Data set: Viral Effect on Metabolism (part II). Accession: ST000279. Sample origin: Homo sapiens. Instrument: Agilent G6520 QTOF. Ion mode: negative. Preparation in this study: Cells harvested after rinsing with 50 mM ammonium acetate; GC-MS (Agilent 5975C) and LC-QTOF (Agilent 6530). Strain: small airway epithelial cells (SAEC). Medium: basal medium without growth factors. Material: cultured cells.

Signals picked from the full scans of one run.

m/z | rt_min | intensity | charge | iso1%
415.009 | 13.23 | 1.5e3 | - | -
241.962 | 13.23 | 1.0e3 | - | -
222.035 | 13.23 | 1.0e3 | - | -
597.981 | 13.25 | 1.7e3 | - | -
228.046 | 13.25 | 1.6e3 | - | -
767.016 | 13.25 | 1.2e3 | - | -
528.078 | 13.27 | 2.4e3 | - | -
751.042 | 13.27 | 1.2e3 | - | -
554.018 | 13.27 | 9.8e2 | - | -
522.068 | 13.28 | 3.6e3 | 1 | 22
538.043 | 13.28 | 3.3e3 | 1 | 28
582.008 | 13.28 | 2.2e3 | 1 | 24
406.965 | 13.28 | 2.1e3 | - | -
566.035 | 13.28 | 2.1e3 | 1 | 22
576.001 | 13.28 | 2.0e3 | - | -
204.005 | 13.28 | 1.7e3 | - | -
147.159 | 13.28 | 1.0e3 | - | -
506.093 | 13.30 | 1.4e3 | - | -
729.062 | 13.30 | 1.3e3 | 1 | 33
1060.109 | 13.30 | 1.0e3 | 1 | 41
605.999 | 13.30 | 9.9e2 | - | -
129.090 | 13.30 | 9.8e2 | - | -
1038.125 | 13.32 | 2.0e3 | 1 | 47
250.029 | 13.32 | 1.6e3 | - | -
687.103 | 13.32 | 1.1e3 | - | -
885.067 | 13.33 | 1.5e3 | 1 | 33
430.979 | 13.33 | 1.4e3 | - | -
747.043 | 13.33 | 1.2e3 | 1 | 35
239.968 | 13.35 | 2.9e3 | - | -
769.022 | 13.35 | 1.4e3 | 1 | 30
165.019 | 13.35 | 1.3e3 | - | -
1054.098 | 13.35 | 1.2e3 | - | -
662.339 | 13.37 | 1.1e3 | - | -
241.965 | 13.37 | 9.8e2 | - | -
250.030 | 13.38 | 1.2e3 | - | -
167.022 | 13.38 | 1.2e3 | - | -
684.082 | 13.40 | 3.5e3 | 1 | 27
116.960 | 13.43 | 2.1e3 | - | -
722.039 | 13.43 | 2.0e3 | - | -
724.067 | 13.43 | 1.3e3 | - | -
182.044 | 13.43 | 1.3e3 | - | -
345.088 | 13.45 | 9.9e2 | - | -
461.285 | 13.47 | 2.3e3 | - | -
448.264 | 13.47 | 1.1e3 | - | -
291.101 | 13.48 | 1.5e3 | - | -
280.984 | 13.48 | 1.2e3 | - | -
130.995 | 13.48 | 1.0e3 | - | -
472.249 | 13.50 | 1.1e3 | - | -
517.284 | 13.52 | 1.3e3 | - | -
663.352 | 13.52 | 1.0e3 | - | -
503.279 | 13.53 | 1.1e3 | - | -
156.986 | 13.53 | 1.1e3 | - | -
82.975 | 13.53 | 1.1e3 | - | -
154.916 | 13.55 | 2.7e3 | - | -
417.270 | 13.55 | 1.5e3 | - | -
236.863 | 13.55 | 1.5e3 | - | -
140.943 | 13.55 | 1.2e3 | - | -
271.015 | 13.55 | 1.1e3 | - | -
474.269 | 13.55 | 1.1e3 | - | -
241.217 | 13.57 | 1.3e3 | - | -
206.914 | 13.57 | 9.8e2 | - | -
310.877 | 13.58 | 1.6e3 | - | -
255.027 | 13.58 | 1.3e3 | - | -
391.246 | 13.58 | 1.2e3 | - | -
780.028 | 13.58 | 1.1e3 | - | -
471.260 | 13.58 | 1.0e3 | - | -
205.053 | 13.60 | 1.4e3 | - | -
228.931 | 13.60 | 1.1e3 | - | -
223.991 | 13.60 | 1.1e3 | - | -
261.127 | 13.60 | 1.1e3 | - | -
365.233 | 13.62 | 1.0e3 | - | -
463.283 | 13.63 | 1.5e3 | 1 | 35
414.252 | 13.63 | 1.3e3 | - | -
583.348 | 13.63 | 1.1e3 | - | -
245.113 | 13.65 | 1.2e3 | - | -
255.025 | 13.65 | 1.0e3 | - | -
487.281 | 13.67 | 3.0e3 | - | -
489.280 | 13.67 | 2.4e3 | - | -
165.022 | 13.67 | 1.4e3 | - | -
517.281 | 13.67 | 1.2e3 | - | -
364.237 | 13.67 | 1.2e3 | - | -
258.922 | 13.67 | 1.1e3 | - | -
154.062 | 13.67 | 1.1e3 | - | -
459.310 | 13.68 | 3.0e3 | - | -
635.360 | 13.68 | 1.2e3 | 1 | 52
192.069 | 13.68 | 1.2e3 | - | -
244.057 | 13.70 | 2.9e3 | - | -
274.052 | 13.70 | 1.6e3 | - | -
205.051 | 13.70 | 1.4e3 | - | -
591.334 | 13.70 | 1.4e3 | - | -
220.065 | 13.70 | 1.3e3 | - | -
609.352 | 13.70 | 1.2e3 | - | -
123.993 | 13.70 | 9.8e2 | - | -
228.934 | 13.70 | 9.7e2 | - | -
202.054 | 13.72 | 2.3e3 | - | -
365.227 | 13.72 | 1.3e3 | - | -
513.286 | 13.72 | 1.2e3 | - | -
450.313 | 13.72 | 1.2e3 | - | -
334.141 | 13.72 | 1.0e3 | - | -
325.022 | 13.72 | 1.0e3 | - | -
167.037 | 13.72 | 9.7e2 | - | -
95.962 | 13.73 | 1.2e3 | - | -
130.993 | 13.73 | 9.8e2 | - | -
515.292 | 13.75 | 1.7e3 | - | -
180.991 | 13.75 | 1.5e3 | - | -
152.014 | 13.75 | 1.4e3 | - | -
463.274 | 13.75 | 1.4e3 | - | -
230.989 | 13.75 | 1.2e3 | - | -
242.079 | 13.77 | 3.2e3 | - | -
472.253 | 13.77 | 1.2e3 | - | -
638.949 | 13.77 | 1.0e3 | - | -
583.346 | 13.77 | 9.8e2 | - | -
78.959 | 13.78 | 2.0e3 | - | -
488.282 | 13.78 | 1.8e3 | - | -
260.008 | 13.78 | 1.2e3 | - | -
180.952 | 13.78 | 1.1e3 | - | -
460.299 | 13.78 | 1.1e3 | - | -
275.105 | 13.82 | 1.3e3 | - | -
645.446 | 13.83 | 1.5e3 | - | -
220.065 | 13.83 | 1.4e3 | - | -
588.954 | 13.85 | 2.3e3 | 1 | 20
480.967 | 13.85 | 2.0e3 | - | -
673.477 | 13.85 | 1.1e3 | - | -
261.126 | 13.85 | 1.0e3 | - | -
130.997 | 13.85 | 1.0e3 | - | -
461.290 | 13.87 | 1.7e3 | - | -
538.959 | 13.88 | 2.3e3 | - | -
435.286 | 13.88 | 2.1e3 | - | -
430.972 | 13.88 | 2.0e3 | - | -
244.906 | 13.90 | 2.0e3 | - | -
280.982 | 13.90 | 1.5e3 | - | -
347.210 | 13.93 | 1.2e3 | - | -
215.036 | 13.93 | 1.1e3 | - | -
263.036 | 13.95 | 1.5e3 | - | -
130.993 | 13.95 | 1.3e3 | - | -
255.025 | 13.95 | 1.2e3 | - | -
258.921 | 13.97 | 1.5e3 | - | -
380.976 | 13.98 | 1.6e3 | - | -
276.853 | 13.98 | 1.2e3 | - | -
297.106 | 14.00 | 2.5e3 | - | -
488.961 | 14.00 | 1.9e3 | - | -
140.941 | 14.00 | 1.2e3 | - | -
206.914 | 14.00 | 1.2e3 | - | -
257.113 | 14.00 | 1.0e3 | - | -
116.999 | 14.00 | 9.9e2 | - | -
313.079 | 14.02 | 1.6e3 | - | -
222.889 | 14.02 | 1.4e3 | - | -
335.062 | 14.02 | 1.1e3 | - | -
232.923 | 14.03 | 1.7e3 | - | -
432.265 | 14.03 | 1.4e3 | - | -
444.245 | 14.03 | 1.1e3 | - | -
285.100 | 14.05 | 2.7e3 | - | -
260.880 | 14.05 | 2.2e3 | - | -
236.860 | 14.05 | 2.0e3 | - | -
460.307 | 14.05 | 1.1e3 | - | -
319.088 | 14.05 | 9.8e2 | - | -
249.023 | 14.07 | 3.5e3 | - | -
503.276 | 14.07 | 1.3e3 | - | -
418.250 | 14.07 | 1.2e3 | - | -
280.986 | 14.07 | 1.1e3 | - | -
174.059 | 14.08 | 2.1e3 | - | -
291.101 | 14.08 | 1.5e3 | - | -
196.996 | 14.08 | 1.1e3 | - | -
72.970 | 14.08 | 1.1e3 | - | -
435.285 | 14.10 | 2.2e3 | - | -
326.850 | 14.10 | 1.8e3 | - | -
296.084 | 14.10 | 1.4e3 | - | -
255.028 | 14.10 | 1.2e3 | - | -
276.857 | 14.10 | 1.0e3 | - | -
271.009 | 14.12 | 1.3e3 | - | -
488.287 | 14.13 | 1.3e3 | - | -
304.169 | 14.15 | 1.5e3 | - | -
609.352 | 14.15 | 1.4e3 | - | -
230.991 | 14.15 | 1.3e3 | - | -
448.268 | 14.15 | 1.3e3 | - | -
345.090 | 14.15 | 1.1e3 | - | -
215.034 | 14.15 | 1.0e3 | - | -
276.854 | 14.17 | 1.4e3 | - | -
608.382 | 14.17 | 1.1e3 | - | -
517.279 | 14.17 | 1.1e3 | - | -
583.352 | 14.17 | 9.7e2 | - | -
206.913 | 14.18 | 9.9e2 | - | -
351.093 | 14.20 | 1.0e3 | - | -
475.298 | 14.22 | 1.4e3 | - | -
194.941 | 14.22 | 1.3e3 | - | -
132.996 | 14.23 | 1.4e3 | - | -
222.891 | 14.23 | 1.3e3 | - | -
255.024 | 14.23 | 1.2e3 | - | -
663.355 | 14.23 | 1.2e3 | - | -
176.982 | 14.23 | 1.1e3 | - | -
318.146 | 14.23 | 1.0e3 | - | -
289.116 | 14.25 | 1.8e3 | - | -
391.246 | 14.25 | 1.3e3 | - | -
180.953 | 14.25 | 1.2e3 | - | -
471.266 | 14.25 | 1.1e3 | - | -
517.285 | 14.25 | 1.1e3 | - | -
236.862 | 14.27 | 2.1e3 | - | -
608.384 | 14.27 | 1.1e3 | - | -
463.285 | 14.28 | 1.5e3 | - | -
156.947 | 14.30 | 1.0e3 | - | -
289.113 | 14.32 | 1.8e3 | - | -
342.825 | 14.32 | 1.3e3 | - | -
472.253 | 14.32 | 1.1e3 | - | -
591.335 | 14.33 | 1.4e3 | - | -
418.251 | 14.35 | 1.2e3 | - | -
236.861 | 14.40 | 1.9e3 | - | -
222.887 | 14.40 | 1.5e3 | - | -
280.983 | 14.40 | 1.4e3 | - | -
325.017 | 14.40 | 1.3e3 | - | -
391.250 | 14.40 | 1.2e3 | - | -
258.037 | 14.45 | 1.0e3 | - | -
253.021 | 14.47 | 3.2e3 | - | -
285.043 | 14.47 | 2.7e3 | - | -
489.278 | 14.47 | 2.3e3 | - | -
325.021 | 14.47 | 1.2e3 | - | -
209.069 | 14.48 | 1.7e3 | - | -
515.288 | 14.48 | 1.4e3 | - | -
375.179 | 14.48 | 1.1e3 | - | -
210.913 | 14.48 | 9.7e2 | - | -
474.275 | 14.50 | 9.9e2 | - | -
607.383 | 14.52 | 2.4e3 | - | -
476.332 | 14.52 | 1.9e3 | - | -
220.065 | 14.52 | 1.2e3 | - | -
450.313 | 14.52 | 1.1e3 | - | -
391.247 | 14.53 | 1.1e3 | - | -
472.253 | 14.53 | 1.1e3 | - | -
249.025 | 14.55 | 3.0e3 | - | -
365.235 | 14.55 | 1.2e3 | - | -
255.026 | 14.55 | 1.1e3 | - | -
285.045 | 14.57 | 3.0e3 | - | -
260.881 | 14.57 | 1.4e3 | - | -
263.037 | 14.57 | 1.4e3 | - | -
271.016 | 14.57 | 1.3e3 | - | -
445.275 | 14.57 | 1.1e3 | - | -
513.283 | 14.58 | 1.1e3 | - | -
514.299 | 14.60 | 2.0e3 | - | -
60.994 | 14.60 | 1.8e3 | - | -
515.295 | 14.60 | 1.5e3 | - | -
637.344 | 14.60 | 1.1e3 | - | -
471.259 | 14.60 | 1.0e3 | - | -
417.266 | 14.62 | 1.1e3 | - | -
450.308 | 14.62 | 1.1e3 | - | -
330.979 | 14.65 | 1.1e3 | - | -
352.036 | 14.67 | 1.2e3 | - | -
372.021 | 14.68 | 2.5e3 | - | -
146.047 | 14.68 | 2.3e3 | - | -
383.985 | 14.68 | 1.6e3 | - | -
409.978 | 14.68 | 1.2e3 | - | -
274.088 | 14.70 | 1.5e3 | - | -
425.951 | 14.70 | 1.4e3 | - | -
320.027 | 14.70 | 1.1e3 | - | -
179.045 | 14.72 | 2.2e3 | - | -
717.060 | 14.72 | 1.7e3 | 1 | 29
347.030 | 14.72 | 1.1e3 | - | -
388.989 | 14.72 | 1.1e3 | - | -
145.062 | 14.73 | 3.4e3 | - | -
197.056 | 14.73 | 2.8e3 | - | -
238.081 | 14.73 | 2.5e3 | - | -
167.047 | 14.73 | 2.1e3 | - | -
1040.061 | 14.73 | 1.9e3 | - | -
179.047 | 14.73 | 1.9e3 | - | -
310.073 | 14.73 | 1.7e3 | - | -
986.189 | 14.73 | 1.7e3 | - | -
712.052 | 14.73 | 1.2e3 | - | -
304.057 | 14.73 | 1.2e3 | - | -
250.081 | 14.73 | 1.1e3 | - | -
613.158 | 14.75 | 3.3e3 | 1 | 34
127.051 | 14.75 | 2.2e3 | - | -
143.107 | 14.75 | 2.0e3 | - | -
184.109 | 14.75 | 2.0e3 | - | -
185.058 | 14.75 | 1.9e3 | - | -
996.152 | 14.75 | 1.9e3 | 1 | 46
310.070 | 14.75 | 1.9e3 | - | -
697.077 | 14.75 | 1.6e3 | 1 | 29
1024.139 | 14.75 | 1.4e3 | - | -
99.057 | 14.75 | 1.4e3 | - | -
1062.077 | 14.75 | 1.2e3 | - | -
294.072 | 14.75 | 1.2e3 | - | -
242.077 | 14.77 | 2.9e3 | - | -
153.067 | 14.77 | 2.4e3 | - | -
193.054 | 14.77 | 2.4e3 | - | -
964.206 | 14.77 | 2.1e3 | 1 | 49
141.066 | 14.77 | 2.1e3 | - | -
1018.136 | 14.77 | 2.0e3 | 1 | 41
733.033 | 14.77 | 1.9e3 | 1 | 35
982.167 | 14.77 | 1.9e3 | 1 | 34
199.071 | 14.77 | 1.7e3 | - | -
635.343 | 14.77 | 1.5e3 | - | -
216.101 | 14.77 | 1.1e3 | - | -
1002.160 | 14.78 | 2.8e3 | 1 | 43
198.087 | 14.78 | 2.8e3 | - | -
155.082 | 14.78 | 2.6e3 | - | -
181.060 | 14.78 | 2.2e3 | 1 | 20
696.081 | 14.78 | 2.0e3 | - | -
727.025 | 14.78 | 1.3e3 | - | -
231.041 | 14.78 | 1.0e3 | - | -
368.012 | 14.80 | 2.6e3 | 1 | 22
419.944 | 14.80 | 9.9e2 | - | -
351.044 | 14.82 | 1.8e3 | - | -
410.047 | 14.82 | 1.4e3 | - | -
367.017 | 14.83 | 2.5e3 | - | -
262.084 | 14.83 | 1.8e3 | - | -
403.970 | 14.85 | 3.6e3 | - | -
388.986 | 14.85 | 1.2e3 | - | -
635.356 | 14.85 | 1.1e3 | - | -
488.961 | 14.85 | 1.1e3 | - | -
450.314 | 14.88 | 9.9e2 | - | -
409.976 | 14.90 | 1.2e3 | - | -
262.080 | 14.93 | 1.1e3 | - | -
438.967 | 14.95 | 1.4e3 | - | -
339.030 | 14.95 | 1.1e3 | - | -
365.234 | 14.95 | 1.1e3 | - | -
663.354 | 14.95 | 1.0e3 | - | -
487.281 | 14.97 | 2.4e3 | - | -
391.245 | 14.97 | 1.1e3 | - | -
192.069 | 14.97 | 1.0e3 | - | -
304.170 | 14.98 | 1.3e3 | - | -
488.284 | 14.98 | 1.3e3 | - | -
517.280 | 14.98 | 1.1e3 | - | -
472.252 | 14.98 | 1.0e3 | - | -
423.030 | 15.00 | 1.1e3 | - | -
275.107 | 15.00 | 1.1e3 | - | -
330.983 | 15.02 | 1.4e3 | - | -
448.269 | 15.02 | 1.2e3 | - | -
385.035 | 15.02 | 1.1e3 | - | -
413.156 | 15.02 | 1.1e3 | - | -
490.295 | 15.02 | 1.0e3 | - | -
347.078 | 15.03 | 3.5e3 | 1 | 14
489.278 | 15.03 | 2.2e3 | - | -
325.019 | 15.03 | 1.4e3 | - | -
235.181 | 15.03 | 1.3e3 | - | -
228.099 | 15.03 | 1.2e3 | - | -
463.280 | 15.03 | 1.2e3 | - | -
797.391 | 15.03 | 1.0e3 | - | -
180.034 | 15.03 | 9.8e2 | - | -
514.300 | 15.05 | 2.2e3 | - | -
206.072 | 15.05 | 2.1e3 | - | -
202.060 | 15.05 | 1.9e3 | - | -
194.939 | 15.05 | 1.4e3 | - | -
253.065 | 15.05 | 1.1e3 | - | -
503.273 | 15.05 | 1.0e3 | - | -
291.100 | 15.07 | 1.6e3 | - | -
173.957 | 15.07 | 1.2e3 | - | -
347.210 | 15.07 | 1.2e3 | - | -
501.262 | 15.07 | 1.0e3 | - | -
61.989 | 15.10 | 1.4e3 | - | -
515.297 | 15.10 | 1.4e3 | - | -
529.283 | 15.10 | 1.0e3 | - | -
174.059 | 15.12 | 1.9e3 | - | -
470.254 | 15.12 | 1.4e3 | - | -
188.939 | 15.13 | 3.5e3 | - | -
263.039 | 15.13 | 1.8e3 | - | -
271.082 | 15.13 | 1.1e3 | - | -
192.071 | 15.13 | 1.0e3 | - | -
388.973 | 15.15 | 1.4e3 | - | -
230.991 | 15.15 | 1.2e3 | - | -
271.019 | 15.15 | 1.2e3 | - | -
497.275 | 15.15 | 1.2e3 | - | -
82.975 | 15.15 | 1.1e3 | - | -
326.852 | 15.15 | 1.1e3 | - | -
280.982 | 15.17 | 1.4e3 | - | -
475.295 | 15.17 | 1.2e3 | - | -
253.217 | 15.17 | 9.9e2 | - | -
360.068 | 15.18 | 1.3e3 | - | -
583.347 | 15.18 | 1.2e3 | - | -
337.234 | 15.18 | 1.1e3 | - | -
176.982 | 15.18 | 1.0e3 | - | -
430.246 | 15.18 | 9.8e2 | - | -
253.020 | 15.20 | 3.5e3 | - | -
260.108 | 15.20 | 2.5e3 | - | -
417.269 | 15.20 | 1.4e3 | - | -
155.947 | 15.20 | 1.3e3 | - | -
339.026 | 15.20 | 1.1e3 | - | -
196.995 | 15.22 | 1.6e3 | - | -
255.025 | 15.22 | 1.3e3 | - | -
274.054 | 15.23 | 1.4e3 | - | -
418.249 | 15.23 | 1.0e3 | - | -
245.116 | 15.25 | 1.1e3 | - | -
472.247 | 15.25 | 1.0e3 | - | -
132.997 | 15.27 | 1.5e3 | - | -
260.881 | 15.27 | 1.1e3 | - | -
241.217 | 15.27 | 1.1e3 | - | -
232.924 | 15.28 | 2.6e3 | - | -
475.302 | 15.28 | 1.2e3 | - | -
244.905 | 15.28 | 1.2e3 | - | -
338.972 | 15.28 | 9.8e2 | - | -
194.941 | 15.30 | 1.4e3 | - | -
263.041 | 15.30 | 1.2e3 | - | -
471.266 | 15.30 | 1.2e3 | - | -
318.074 | 15.30 | 1.2e3 | - | -
339.031 | 15.30 | 1.0e3 | - | -
285.045 | 15.32 | 3.2e3 | - | -
366.988 | 15.32 | 1.9e3 | - | -
460.311 | 15.32 | 1.0e3 | - | -
351.012 | 15.33 | 2.8e3 | - | -
432.264 | 15.33 | 1.5e3 | - | -
488.274 | 15.33 | 1.1e3 | - | -
261.124 | 15.33 | 1.1e3 | - | -
285.099 | 15.35 | 2.8e3 | - | -
174.956 | 15.35 | 1.6e3 | - | -
